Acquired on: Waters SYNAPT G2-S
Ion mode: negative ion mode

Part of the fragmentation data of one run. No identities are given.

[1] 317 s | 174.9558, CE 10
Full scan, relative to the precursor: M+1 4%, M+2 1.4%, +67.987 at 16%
63.949 (475) 85.946 (250) 86.977 (653)
87.920 (453) 97.000 (306) 98.908 (517)
108.005 (380) 130.968 (359) 154.982 (432)
159.893 (209) 170.958 (200) 174.957 (999)

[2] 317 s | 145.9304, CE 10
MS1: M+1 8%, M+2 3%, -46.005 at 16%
113.828 (999)

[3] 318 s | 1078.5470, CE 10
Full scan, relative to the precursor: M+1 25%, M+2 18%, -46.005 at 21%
431.470 (199) 672.472 (74) 762.380 (74)
954.964 (536) 1031.562 (94) 1032.534 (134)
1032.603 (253) 1078.546 (999)

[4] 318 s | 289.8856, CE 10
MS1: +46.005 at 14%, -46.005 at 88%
100.935 (999) 137.846 (548) 205.824 (290)
210.861 (338) 223.136 (838) 225.870 (370)
227.238 (242) 229.095 (306) 245.867 (516)

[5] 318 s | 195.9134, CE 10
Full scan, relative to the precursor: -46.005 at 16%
131.897 (999)

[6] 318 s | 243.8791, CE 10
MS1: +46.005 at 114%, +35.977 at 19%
100.850 (825) 130.966 (801) 187.115 (440)
227.854 (999) 227.866 (939)

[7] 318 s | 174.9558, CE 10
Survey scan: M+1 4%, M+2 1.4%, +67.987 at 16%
86.976 (408) 130.966 (184) 132.970 (999)

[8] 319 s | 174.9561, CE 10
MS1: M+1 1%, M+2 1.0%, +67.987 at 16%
53.030 (218) 64.908 (406) 76.891 (271)
84.908 (135) 88.061 (218) 93.117 (406)
102.924 (113) 102.971 (143) 104.908 (263)
109.893 (542) 114.923 (368) 130.966 (999)
135.168 (211) 152.877 (331) 154.928 (331)
156.873 (512) 159.892 (301) 173.035 (113)

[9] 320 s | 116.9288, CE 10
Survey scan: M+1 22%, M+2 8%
116.924 (999)

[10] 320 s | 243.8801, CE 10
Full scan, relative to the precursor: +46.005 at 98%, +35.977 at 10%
207.859 (787) 227.849 (696) 229.876 (999)

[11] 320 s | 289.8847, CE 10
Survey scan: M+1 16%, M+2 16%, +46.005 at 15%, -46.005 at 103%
101.942 (487) 173.894 (615) 226.894 (512)
227.859 (999) 230.264 (819) 243.871 (794)
271.877 (589)

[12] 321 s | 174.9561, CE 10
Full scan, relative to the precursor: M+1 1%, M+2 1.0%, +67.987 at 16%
66.019 (130) 86.975 (226) 102.970 (608)
132.903 (165) 146.957 (139) 174.954 (999)

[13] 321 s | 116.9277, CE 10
99.925 (830) 116.927 (999)

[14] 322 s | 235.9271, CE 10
100.924 (268) 101.938 (999) 103.950 (553)
146.937 (268) 189.967 (500) 193.091 (339)
195.910 (785) 203.831 (660) 219.859 (301)

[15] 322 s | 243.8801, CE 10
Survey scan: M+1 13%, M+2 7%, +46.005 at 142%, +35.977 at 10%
86.977 (351) 97.931 (389) 104.006 (444)
130.966 (999) 156.889 (518) 226.895 (574)

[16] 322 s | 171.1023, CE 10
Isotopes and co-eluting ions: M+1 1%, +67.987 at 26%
84.964 (999) 86.975 (795)

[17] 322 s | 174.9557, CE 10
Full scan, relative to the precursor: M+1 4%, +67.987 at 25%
130.967 (999)

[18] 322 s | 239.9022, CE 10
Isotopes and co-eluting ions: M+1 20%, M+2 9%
150.914 (999) 150.923 (162) 171.098 (229)
171.104 (651) 193.082 (191) 194.903 (436)
224.859 (145)

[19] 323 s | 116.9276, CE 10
99.927 (311) 100.931 (198) 116.928 (999)

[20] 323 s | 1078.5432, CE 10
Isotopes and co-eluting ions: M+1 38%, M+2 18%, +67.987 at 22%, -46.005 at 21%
920.530 (212) 1006.141 (227) 1032.528 (848)
1033.535 (999) 1033.580 (227) 1034.599 (394)
1035.536 (444) 1035.552 (781) 1078.538 (242)

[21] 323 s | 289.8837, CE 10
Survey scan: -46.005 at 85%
100.930 (739) 130.962 (999) 182.928 (521)
215.572 (326)

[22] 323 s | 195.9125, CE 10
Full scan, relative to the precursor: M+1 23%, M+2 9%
91.912 (389) 150.919 (999)

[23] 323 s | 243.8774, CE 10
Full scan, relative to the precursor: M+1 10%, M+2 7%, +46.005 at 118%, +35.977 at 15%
80.033 (590) 86.978 (545) 117.924 (999)
130.964 (431) 146.962 (386) 171.101 (795)
209.856 (954)

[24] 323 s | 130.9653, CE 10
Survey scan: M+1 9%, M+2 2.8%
83.384 (999)

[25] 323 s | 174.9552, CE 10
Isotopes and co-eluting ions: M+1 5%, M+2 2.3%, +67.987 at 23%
128.872 (189) 130.965 (945) 146.966 (999)

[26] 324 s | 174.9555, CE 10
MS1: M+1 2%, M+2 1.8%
64.932 (381) 68.983 (263) 76.916 (605)
78.927 (868) 102.102 (999) 102.969 (762)
130.964 (210) 146.960 (486) 157.799 (184)
159.153 (184)

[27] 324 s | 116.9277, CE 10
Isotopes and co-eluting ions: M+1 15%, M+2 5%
99.928 (324) 100.924 (453) 116.929 (999)

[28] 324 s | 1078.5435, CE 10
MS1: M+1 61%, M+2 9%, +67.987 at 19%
568.017 (169) 792.865 (102) 806.863 (247)
902.191 (175) 1031.776 (114) 1032.531 (397)
1033.524 (114) 1033.551 (205) 1034.572 (120)
1036.113 (283) 1038.528 (283) 1044.920 (193)
1078.531 (999)

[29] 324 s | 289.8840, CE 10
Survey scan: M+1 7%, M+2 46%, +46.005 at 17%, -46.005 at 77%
143.895 (375) 225.865 (421) 225.873 (999)
228.883 (924)

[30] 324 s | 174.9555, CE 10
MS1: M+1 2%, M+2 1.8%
86.977 (999) 102.968 (820) 102.972 (960)

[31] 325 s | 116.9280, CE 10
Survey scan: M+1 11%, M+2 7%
99.926 (416) 116.929 (999)

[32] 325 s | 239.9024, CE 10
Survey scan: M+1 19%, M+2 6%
102.969 (307) 130.965 (307) 132.905 (999)
150.915 (476) 174.956 (307) 203.825 (522)
213.899 (307)

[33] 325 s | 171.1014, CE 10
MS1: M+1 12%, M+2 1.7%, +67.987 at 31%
96.999 (211) 131.498 (299) 171.101 (999)

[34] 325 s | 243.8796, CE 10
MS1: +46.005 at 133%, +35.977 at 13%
116.926 (999) 130.962 (519) 133.064 (480)
153.881 (420) 226.880 (659)

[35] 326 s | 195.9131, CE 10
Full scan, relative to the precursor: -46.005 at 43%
52.665 (317) 127.005 (999)

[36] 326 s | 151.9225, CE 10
118.938 (999)

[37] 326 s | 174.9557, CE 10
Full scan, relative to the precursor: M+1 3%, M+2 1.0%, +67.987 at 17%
130.965 (710) 132.963 (999) 134.955 (466)

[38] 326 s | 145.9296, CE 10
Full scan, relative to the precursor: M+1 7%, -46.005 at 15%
55.442 (352) 71.831 (281) 72.404 (239)
74.318 (225) 86.464 (535) 86.790 (225)
94.263 (310) 94.594 (394) 99.748 (591)
104.399 (563) 115.182 (999) 115.797 (239)
117.398 (479) 119.602 (225) 140.485 (943)

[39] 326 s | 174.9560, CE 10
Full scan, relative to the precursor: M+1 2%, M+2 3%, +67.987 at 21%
85.705 (465) 118.964 (555) 130.964 (999)
133.185 (466)

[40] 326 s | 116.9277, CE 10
99.925 (999) 116.931 (839)

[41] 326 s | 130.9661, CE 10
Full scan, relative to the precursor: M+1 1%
69.523 (999)

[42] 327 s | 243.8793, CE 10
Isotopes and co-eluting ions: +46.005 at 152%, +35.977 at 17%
86.976 (456) 173.886 (525) 226.881 (403)
227.879 (999)

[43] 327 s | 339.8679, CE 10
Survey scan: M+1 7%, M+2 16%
155.624 (275) 233.836 (480) 235.877 (165)
236.829 (275) 293.672 (999)

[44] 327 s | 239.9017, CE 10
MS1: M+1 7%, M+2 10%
86.975 (195) 130.966 (389) 149.911 (246)
150.913 (999) 151.924 (960) 174.954 (739)

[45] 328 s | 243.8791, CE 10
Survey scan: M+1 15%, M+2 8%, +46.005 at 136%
86.975 (596) 117.940 (771) 149.909 (398)
166.910 (666) 200.880 (999) 225.868 (579)
226.877 (438)

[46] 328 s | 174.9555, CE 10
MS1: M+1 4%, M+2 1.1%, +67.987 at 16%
130.965 (999) 174.955 (488)

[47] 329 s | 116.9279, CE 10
92.912 (393) 99.925 (999) 116.926 (394)

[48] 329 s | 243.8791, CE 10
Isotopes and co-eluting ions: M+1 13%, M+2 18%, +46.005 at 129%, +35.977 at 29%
156.891 (999) 174.955 (897)

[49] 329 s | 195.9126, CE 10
149.904 (999) 152.893 (652) 178.885 (696)

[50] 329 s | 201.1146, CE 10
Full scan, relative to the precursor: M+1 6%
200.849 (447) 200.866 (999)

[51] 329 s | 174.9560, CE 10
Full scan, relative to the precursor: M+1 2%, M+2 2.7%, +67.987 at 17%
86.976 (153) 130.965 (775) 150.953 (999)
174.957 (601)

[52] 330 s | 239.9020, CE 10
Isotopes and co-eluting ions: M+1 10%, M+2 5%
130.967 (246) 132.905 (176) 132.913 (162)
149.913 (218) 150.915 (127) 151.922 (169)
153.970 (176) 174.957 (999) 207.859 (134)
215.009 (98)

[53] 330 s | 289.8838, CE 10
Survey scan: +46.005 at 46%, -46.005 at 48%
178.157 (999) 227.852 (999)

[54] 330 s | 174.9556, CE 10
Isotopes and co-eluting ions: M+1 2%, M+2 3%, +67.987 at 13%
102.969 (454) 131.967 (999)

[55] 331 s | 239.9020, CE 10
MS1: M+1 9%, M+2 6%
55.947 (337) 67.992 (252) 87.109 (999)
103.091 (347) 129.000 (179) 150.915 (883)
151.898 (252) 152.913 (704) 154.173 (852)
158.974 (421) 164.899 (473) 181.179 (305)
209.108 (631) 221.860 (168) 235.987 (410)

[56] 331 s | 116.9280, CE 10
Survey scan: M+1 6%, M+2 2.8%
83.335 (304) 100.522 (181) 116.931 (999)

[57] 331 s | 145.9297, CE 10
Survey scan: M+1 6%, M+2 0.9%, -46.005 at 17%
81.082 (999)

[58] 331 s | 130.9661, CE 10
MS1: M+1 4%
112.825 (999)

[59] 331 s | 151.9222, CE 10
120.073 (999)

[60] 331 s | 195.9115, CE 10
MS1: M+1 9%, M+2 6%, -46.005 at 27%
94.980 (999) 140.900 (820) 152.833 (678)

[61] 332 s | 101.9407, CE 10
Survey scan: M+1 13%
75.687 (999)

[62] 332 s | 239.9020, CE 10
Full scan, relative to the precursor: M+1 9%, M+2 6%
134.144 (573) 148.899 (737) 150.915 (491)
151.896 (999) 151.923 (540) 160.892 (524)
174.954 (424) 223.837 (344)

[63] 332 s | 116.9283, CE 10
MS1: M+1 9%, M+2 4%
99.924 (749) 101.922 (999) 116.927 (999)

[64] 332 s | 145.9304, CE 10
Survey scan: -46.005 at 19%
145.087 (999)

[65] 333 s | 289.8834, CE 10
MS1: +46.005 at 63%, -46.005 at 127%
165.086 (999) 203.905 (519) 211.864 (320)
225.868 (320) 227.856 (400) 227.884 (400)
243.876 (340) 245.017 (979) 245.860 (400)

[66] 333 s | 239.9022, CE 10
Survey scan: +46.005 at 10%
78.965 (498) 80.962 (391) 130.964 (999)
149.906 (195) 151.896 (337) 151.921 (250)
160.895 (271) 174.954 (391) 204.855 (510)
222.859 (489)

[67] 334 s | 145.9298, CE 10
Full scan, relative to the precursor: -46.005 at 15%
92.642 (999)

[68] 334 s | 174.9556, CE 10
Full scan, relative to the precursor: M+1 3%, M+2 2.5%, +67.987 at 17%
130.963 (999) 132.250 (166) 159.893 (222)

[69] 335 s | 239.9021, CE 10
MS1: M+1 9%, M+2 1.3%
130.965 (224) 151.925 (358) 157.929 (745)
163.076 (999)

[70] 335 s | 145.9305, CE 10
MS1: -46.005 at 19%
55.992 (999) 84.090 (263)

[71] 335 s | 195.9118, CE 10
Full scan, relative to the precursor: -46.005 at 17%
110.486 (999)

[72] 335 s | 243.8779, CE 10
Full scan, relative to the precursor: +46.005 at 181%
116.932 (413) 132.978 (999) 156.892 (379)
185.009 (482) 208.853 (465)

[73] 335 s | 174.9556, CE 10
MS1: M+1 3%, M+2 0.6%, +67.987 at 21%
86.976 (292) 99.928 (615) 130.966 (599)
146.960 (999)

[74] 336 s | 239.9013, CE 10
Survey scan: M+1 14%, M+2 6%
78.961 (358) 127.113 (249) 131.897 (566)
151.912 (999) 151.926 (671) 174.956 (744)
205.863 (342) 207.856 (296) 209.053 (224)
225.872 (820)
